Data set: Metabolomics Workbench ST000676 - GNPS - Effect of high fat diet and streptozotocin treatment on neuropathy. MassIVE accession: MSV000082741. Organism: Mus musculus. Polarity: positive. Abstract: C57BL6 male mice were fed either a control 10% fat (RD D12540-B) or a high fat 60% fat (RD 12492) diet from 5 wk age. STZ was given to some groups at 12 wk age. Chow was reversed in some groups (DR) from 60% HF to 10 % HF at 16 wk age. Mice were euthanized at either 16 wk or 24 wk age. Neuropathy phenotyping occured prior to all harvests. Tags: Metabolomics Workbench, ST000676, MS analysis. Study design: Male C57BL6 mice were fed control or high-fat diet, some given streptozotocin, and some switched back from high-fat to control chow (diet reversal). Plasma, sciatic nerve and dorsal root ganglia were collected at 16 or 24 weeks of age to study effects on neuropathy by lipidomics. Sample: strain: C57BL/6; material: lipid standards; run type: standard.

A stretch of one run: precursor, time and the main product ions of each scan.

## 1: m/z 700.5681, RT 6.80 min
341.0182: 3, 355.0705: 9, 371.1014: 14, 427.2970: 15, 427.3187: 7, 429.0994: 5, 441.3259: 7, 445.1245: 7, 448.2534: 3, 537.4866: 20, 551.4900: 4, 551.5103: 20, 580.5367: 73, 602.5226: 100, 698.2599: 3

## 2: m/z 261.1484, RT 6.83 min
98.9695: 19, 98.9815: 28, 139.9995: 23, 158.9957: 52, 160.0302: 12, 160.0377: 36, 201.0719: 14, 242.9420: 30, 261.1468: 100

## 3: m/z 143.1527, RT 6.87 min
59.0586: 3, 59.0665: 11, 60.0454: 2, 84.0845: 11, 101.1041: 3, 101.1126: 7, 102.0937: 15, 143.1550: 100

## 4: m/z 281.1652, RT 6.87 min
65.0429: 3, 121.0315: 4, 122.0358: 3, 149.0228: 55, 150.0258: 90, 151.0276: 100, 205.0812: 4, 206.0853: 6, 206.0975: 2, 207.0913: 25, 281.1658: 27

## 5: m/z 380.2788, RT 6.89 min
102.1283: 100, 149.0274: 11, 380.2771: 46

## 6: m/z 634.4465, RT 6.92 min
89.0591: 2, 133.0878: 2, 177.1135: 3, 221.1356: 1, 291.2304: 5, 291.2401: 1, 335.2450: 3, 491.2874: 6, 499.1776: 3, 617.4135: 12, 617.4492: 3, 634.4556: 100

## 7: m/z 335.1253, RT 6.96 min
149.0213: 20, 335.1255: 100

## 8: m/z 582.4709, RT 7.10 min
139.0408: 7, 165.0889: 29, 193.0811: 8, 211.0978: 41, 237.2143: 9, 302.1422: 5, 311.2541: 44, 453.3503: 13, 463.3606: 54, 463.3816: 23, 547.4550: 34, 547.4838: 9, 547.5150: 14, 565.4593: 18, 565.4890: 9, 574.5068: 35, 582.4680: 100

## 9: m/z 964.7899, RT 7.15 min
413.2626: 16, 574.5145: 100, 964.7870: 63

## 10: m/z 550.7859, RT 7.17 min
59.0700: 5, 138.0893: 13, 264.2668: 9, 264.2762: 43, 282.2804: 4, 493.3540: 15, 534.5226: 100, 534.5423: 58

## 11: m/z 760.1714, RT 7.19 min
371.0979: 100

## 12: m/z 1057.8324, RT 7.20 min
492.3406: 9, 646.4551: 2, 763.5939: 2, 781.5779: 34, 782.0717: 56, 782.5529: 3, 784.5594: 2, 784.5872: 2, 784.6116: 4, 785.5828: 5, 925.5485: 1, 1057.8353: 100

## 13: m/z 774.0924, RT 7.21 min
146.9870: 3, 184.0717: 17, 455.2437: 3, 579.5340: 7, 580.5322: 4, 601.5032: 8, 602.5190: 6, 725.4957: 6, 725.5332: 4, 726.4939: 5, 726.5294: 3, 762.6014: 96, 763.6038: 100, 774.0929: 30

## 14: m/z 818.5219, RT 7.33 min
445.2068: 4, 488.2408: 3, 715.4640: 11, 758.4995: 100, 818.5190: 55

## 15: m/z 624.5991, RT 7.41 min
59.0638: 6, 624.6066: 100

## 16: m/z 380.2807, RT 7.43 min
60.0835: 5, 102.1287: 100, 149.0260: 3, 380.2753: 35

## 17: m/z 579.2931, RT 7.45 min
301.1404: 100, 579.2969: 25

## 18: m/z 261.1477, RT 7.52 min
98.9804: 100, 99.9796: 34, 140.0019: 12, 160.0109: 38

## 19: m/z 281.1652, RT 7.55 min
121.0314: 2, 122.0284: 7, 123.0320: 7, 149.0236: 54, 150.0264: 69, 151.0277: 100, 205.0883: 3, 206.0906: 6, 207.0827: 4, 207.0992: 9, 207.1122: 4, 222.9253: 4, 227.2047: 4, 250.1899: 3, 281.1625: 24

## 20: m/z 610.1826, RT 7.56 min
73.0435: 1, 147.0670: 2, 149.0421: 4, 221.0803: 15, 266.9908: 6, 281.0492: 12, 281.0654: 3, 326.9649: 6, 355.0472: 5, 355.0682: 26, 386.1368: 3, 415.0364: 7, 575.5240: 4, 610.1861: 100

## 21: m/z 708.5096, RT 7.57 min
439.2044: 1, 495.2619: 9, 551.3264: 13, 607.3892: 19, 663.4524: 46, 708.5089: 100

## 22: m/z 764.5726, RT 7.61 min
101.1092: 1, 102.1287: 14, 184.0742: 1, 495.2657: 2, 551.3279: 3, 579.5334: 13, 607.3899: 4, 663.4515: 13, 764.5702: 100

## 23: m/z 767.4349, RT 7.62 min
102.1297: 4, 103.1299: 4, 582.5443: 3, 663.4567: 5, 664.4551: 6, 666.4706: 3, 685.4352: 100, 726.3824: 3, 767.4326: 51

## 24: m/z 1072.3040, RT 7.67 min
221.0835: 1, 266.9986: 1, 281.0507: 3, 297.0815: 1, 341.0170: 3, 355.0692: 11, 371.1012: 11, 415.0358: 1, 429.0887: 7, 445.1195: 8, 503.1093: 4, 519.1383: 1, 577.1265: 1, 664.4572: 1, 815.2189: 1, 1021.2401: 1, 1037.2716: 10, 1072.3074: 100

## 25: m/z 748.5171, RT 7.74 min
86.0757: 3, 607.5676: 100, 748.5119: 28

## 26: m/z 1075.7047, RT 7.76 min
413.2645: 13, 685.4336: 87, 1075.7073: 100

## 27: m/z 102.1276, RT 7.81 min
57.0717: 2, 58.0676: 2, 60.0474: 70, 60.0838: 20, 102.1289: 100

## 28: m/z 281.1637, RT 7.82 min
122.0350: 7, 149.0236: 64, 150.0264: 75, 151.0281: 100, 152.0691: 4, 205.0862: 3, 205.0972: 3, 206.0904: 12, 207.0925: 14, 281.1644: 24

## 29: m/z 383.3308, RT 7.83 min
104.9927: 2, 301.1399: 61, 383.3281: 100

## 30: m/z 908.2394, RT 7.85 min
207.0380: 1, 223.0693: 1, 266.9969: 2, 281.0502: 4, 297.0880: 1, 341.0240: 3, 355.0453: 1, 355.0696: 13, 371.1017: 12, 429.0868: 7, 445.1073: 2, 445.1270: 6, 503.1053: 1, 521.1348: 1, 792.5402: 1, 813.3674: 1, 908.2372: 100

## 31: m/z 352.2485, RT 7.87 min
74.0971: 100, 352.2444: 52

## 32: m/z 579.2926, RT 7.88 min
301.1412: 100, 579.2888: 25

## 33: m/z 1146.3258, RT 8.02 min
221.0823: 1, 266.9981: 1, 281.0500: 3, 297.0808: 1, 341.0172: 3, 355.0680: 10, 371.1010: 10, 415.0359: 1, 429.0878: 9, 445.1192: 7, 503.1059: 3, 519.1354: 1, 577.1257: 1, 651.1426: 1, 889.2287: 1, 1095.2550: 1, 1111.2904: 10, 1146.3257: 100

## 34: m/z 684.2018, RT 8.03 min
147.0645: 1, 207.0311: 1, 221.0843: 3, 266.9981: 2, 281.0510: 2, 295.1050: 1, 341.0181: 12, 355.0693: 7, 400.9838: 1, 429.0886: 20, 474.9980: 1, 489.0501: 1, 684.2021: 100

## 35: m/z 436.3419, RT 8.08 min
149.0224: 27, 167.0314: 5, 279.1639: 8, 377.1215: 44, 391.2839: 47, 436.3484: 100

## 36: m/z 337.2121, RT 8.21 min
59.0631: 100, 337.2129: 60

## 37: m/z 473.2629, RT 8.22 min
59.0672: 3, 413.2499: 15, 413.2625: 10, 413.2829: 10, 473.2674: 100

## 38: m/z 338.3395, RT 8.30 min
57.0727: 2, 59.0632: 67, 60.0664: 11, 60.0823: 13, 88.1149: 4, 95.0859: 2, 111.1171: 2, 121.0997: 2, 142.1239: 2, 149.0235: 5, 149.1376: 2, 254.2653: 2, 275.2079: 2, 279.1549: 5, 280.1139: 2, 303.3043: 9, 321.3139: 14, 338.3433: 100

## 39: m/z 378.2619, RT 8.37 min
88.1114: 2, 100.1138: 100, 232.9547: 12, 256.9635: 8, 261.0409: 8, 317.8938: 5, 343.2252: 14

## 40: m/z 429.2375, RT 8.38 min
59.0633: 4, 88.1081: 4, 324.9563: 8, 369.1134: 5, 371.1560: 3, 429.2429: 100

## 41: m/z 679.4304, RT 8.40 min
292.2331: 4, 399.1023: 3, 399.1125: 3, 455.1761: 4, 455.1967: 2, 511.2425: 55, 567.3089: 28, 567.3316: 3, 581.5289: 3, 581.5532: 3, 581.5714: 2, 607.3785: 3, 623.3640: 37, 662.4575: 4, 663.4374: 3, 663.4608: 6, 663.4844: 3, 679.4386: 100

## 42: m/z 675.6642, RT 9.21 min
360.3520: 21, 640.6269: 100, 658.6386: 4, 675.6647: 10

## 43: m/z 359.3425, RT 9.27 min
59.0666: 1, 301.1429: 14, 342.0920: 4, 359.3462: 100

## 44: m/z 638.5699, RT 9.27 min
301.1450: 100

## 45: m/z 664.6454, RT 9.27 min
360.3562: 1, 383.1286: 1, 440.1863: 1, 440.2172: 2, 495.2643: 3, 496.2677: 8, 551.3145: 2, 551.3411: 1, 552.3271: 8, 607.3627: 1, 607.3998: 1, 608.3907: 12, 629.5315: 1, 662.4940: 1, 664.6462: 100

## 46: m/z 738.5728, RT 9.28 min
80.9477: 2, 680.6044: 13, 680.6357: 17, 703.5641: 1, 703.5903: 4, 738.5786: 100

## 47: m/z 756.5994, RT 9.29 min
337.2378: 16, 397.2952: 4, 636.5292: 2, 696.5729: 17, 696.6013: 4, 696.6284: 4, 756.5984: 100

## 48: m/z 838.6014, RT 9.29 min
268.9770: 3, 382.3306: 9, 419.2363: 18, 680.6027: 17, 761.5082: 33, 773.5175: 18, 773.5618: 23, 778.5826: 100, 778.6224: 28, 791.5624: 8

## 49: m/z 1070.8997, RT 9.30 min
413.2657: 100, 414.2687: 7, 663.4482: 15, 680.6205: 93, 1070.9009: 87

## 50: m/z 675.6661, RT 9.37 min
360.3512: 14, 640.6272: 100, 658.6368: 3, 675.6623: 15

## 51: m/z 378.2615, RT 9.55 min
83.0849: 3, 83.0907: 3, 100.1115: 65, 102.1313: 2, 149.0289: 4, 151.0930: 2, 255.9746: 10, 256.9639: 11, 257.9654: 13, 262.0522: 15, 295.1700: 14, 299.8899: 3, 318.0210: 11, 336.9731: 5, 361.2465: 8, 361.3055: 9, 361.3323: 11, 378.2572: 100

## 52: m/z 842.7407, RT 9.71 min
266.9977: 19, 281.0535: 8, 283.0592: 6, 297.0840: 12, 341.0253: 6, 355.0723: 11, 371.1008: 33, 372.0993: 21, 373.0833: 7, 429.0757: 6, 429.0995: 5, 445.1204: 10, 446.1150: 18, 447.1196: 9, 777.5446: 7, 782.4908: 7, 784.6038: 10, 842.7413: 100

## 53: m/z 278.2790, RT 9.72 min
97.9939: 4, 98.9776: 18, 104.9923: 4, 149.0234: 100, 158.0121: 38, 158.0303: 7, 205.0870: 36, 218.0287: 14, 218.0819: 5, 243.1239: 4, 261.2355: 4

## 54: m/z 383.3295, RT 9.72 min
301.1409: 100, 383.3276: 71

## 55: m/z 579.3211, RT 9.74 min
301.1390: 100

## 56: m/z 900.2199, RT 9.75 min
254.3216: 2, 595.7583: 7, 595.7733: 4, 596.7669: 14, 596.7893: 4, 597.7807: 6, 611.8763: 17, 612.8673: 2, 612.9127: 2, 615.8953: 1, 900.2292: 100

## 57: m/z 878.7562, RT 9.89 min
59.0619: 3, 207.0254: 4, 223.0731: 3, 281.0372: 3, 281.0497: 4, 295.1141: 5, 341.0143: 3, 341.0310: 5, 355.0627: 13, 355.0749: 13, 356.0666: 10, 371.1043: 27, 429.0890: 4, 504.1269: 2, 818.4439: 3, 818.5893: 8, 861.5406: 3, 878.7560: 100

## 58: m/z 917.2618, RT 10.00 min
223.0637: 4, 266.9968: 5, 281.0520: 12, 282.0506: 3, 341.0149: 5, 355.0722: 21, 356.0694: 13, 357.0677: 10, 371.1020: 20, 372.1033: 12, 373.0999: 10, 429.0891: 9, 430.0886: 5, 431.0813: 3, 445.1207: 9, 446.1187: 8, 447.1198: 6, 917.2621: 100

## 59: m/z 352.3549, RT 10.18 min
74.0979: 64, 86.0992: 2, 292.0006: 3, 292.0536: 2, 352.3570: 100

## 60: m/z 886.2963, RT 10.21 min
580.8269: 4, 581.8325: 45, 582.8381: 4, 612.8846: 2, 613.8907: 21, 614.8971: 2, 886.2932: 100
